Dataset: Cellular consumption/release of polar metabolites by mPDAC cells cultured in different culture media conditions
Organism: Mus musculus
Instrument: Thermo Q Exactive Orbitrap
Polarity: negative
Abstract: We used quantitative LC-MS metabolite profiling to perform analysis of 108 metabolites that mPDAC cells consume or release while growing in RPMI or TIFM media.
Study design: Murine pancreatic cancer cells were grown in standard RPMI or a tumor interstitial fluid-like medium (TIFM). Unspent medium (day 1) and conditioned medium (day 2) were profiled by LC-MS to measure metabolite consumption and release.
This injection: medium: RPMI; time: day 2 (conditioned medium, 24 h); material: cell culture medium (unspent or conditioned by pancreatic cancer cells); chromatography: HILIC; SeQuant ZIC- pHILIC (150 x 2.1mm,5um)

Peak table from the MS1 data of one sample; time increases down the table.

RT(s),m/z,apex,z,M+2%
768,195.035,3.5e4,-,-
768,553.836,3.1e4,-,-
768,294.401,2.8e4,-,-
768,103.004,2.4e4,-,-
768,167.007,2.2e4,-,-
768,411.494,2.1e4,-,-
768,184.704,2.1e4,-,-
768,180.944,2.0e4,-,-
768,107.594,2.0e4,-,-
769,87.009,1.8e5,-,-
769,85.030,1.0e5,-,-
769,638.062,4.8e4,-,-
769,89.044,4.6e4,-,-
769,662.392,3.7e4,-,-
769,335.036,3.2e4,-,-
769,340.997,2.6e4,-,-
769,143.072,2.4e4,-,-
769,192.244,2.4e4,-,-
769,221.007,2.3e4,-,-
769,250.853,2.2e4,-,-
769,256.743,2.1e4,-,-
769,119.313,2.0e4,-,-
771,638.054,4.6e4,-,-
771,104.004,4.1e4,-,-
771,523.370,2.7e4,-,-
771,469.733,2.7e4,-,-
771,350.365,2.5e4,-,-
771,98.806,2.4e4,-,-
771,316.035,2.3e4,-,-
771,128.692,2.1e4,-,-
771,301.901,2.1e4,-,-
771,79.106,2.0e4,-,-
771,294.405,2.0e4,-,-
772,190.994,8.6e4,-,-
772,191.044,5.7e4,-,-
772,197.014,4.1e4,-,-
772,340.909,2.9e4,-,-
772,423.939,2.8e4,-,-
772,197.068,2.7e4,-,-
772,124.041,2.6e4,-,-
772,115.957,2.5e4,-,-
772,85.185,2.4e4,-,-
772,138.002,2.0e4,-,-
773,211.057,1.2e5,-,-
773,175.026,4.8e4,-,-
773,214.065,4.6e4,-,-
773,191.000,3.4e4,-,-
773,138.021,2.5e4,-,-
774,189.042,2.6e4,-,-
774,107.046,2.5e4,-,-
776,553.798,2.3e4,-,-
776,564.241,2.0e4,-,-
777,423.999,2.8e4,-,-
778,172.972,4.6e4,-,-
778,172.950,4.0e4,-,-
778,335.017,2.7e4,-,-
778,104.036,2.5e4,-,-
779,154.063,4.2e4,-,-
779,251.043,3.9e4,-,-
779,157.052,2.1e4,-,-
779,477.085,2.0e4,-,-
780,94.994,9.2e4,-,-
780,104.004,3.1e4,-,-
780,94.968,2.1e4,-,-
780,142.052,2.1e4,-,-
780,135.097,2.0e4,-,-
782,310.067,8.3e4,-,-
782,227.072,4.1e4,-,-
782,273.025,2.3e4,-,-
783,94.978,8.5e4,-,-
783,115.004,4.6e4,-,-
784,172.951,6.5e4,-,-
784,383.028,5.8e4,-,-
784,285.157,4.9e4,-,-
784,307.047,4.2e4,-,-
784,277.042,2.5e4,-,-
784,139.977,2.3e4,-,-
785,306.050,6.0e4,-,-
785,172.971,4.5e4,-,-
785,172.965,3.7e4,-,-
785,132.081,2.3e4,-,-
786,94.994,8.1e4,-,-
786,171.076,4.6e4,-,-
786,172.981,2.0e4,-,-
788,131.047,4.6e4,-,-
788,159.517,3.6e4,-,-
788,215.067,3.4e4,-,-
788,115.922,2.2e4,-,-
788,118.052,2.1e4,-,-
789,334.102,3.0e4,-,-
789,81.046,2.1e4,-,-
789,83.037,2.1e4,-,-
790,172.952,5.8e4,-,-
790,638.046,3.0e4,-,-
790,172.937,2.5e4,-,-
791,340.933,2.6e4,-,-
791,133.925,2.5e4,-,-
791,159.067,2.4e4,-,-
791,86.025,2.0e4,-,-
792,94.984,8.7e4,-,-
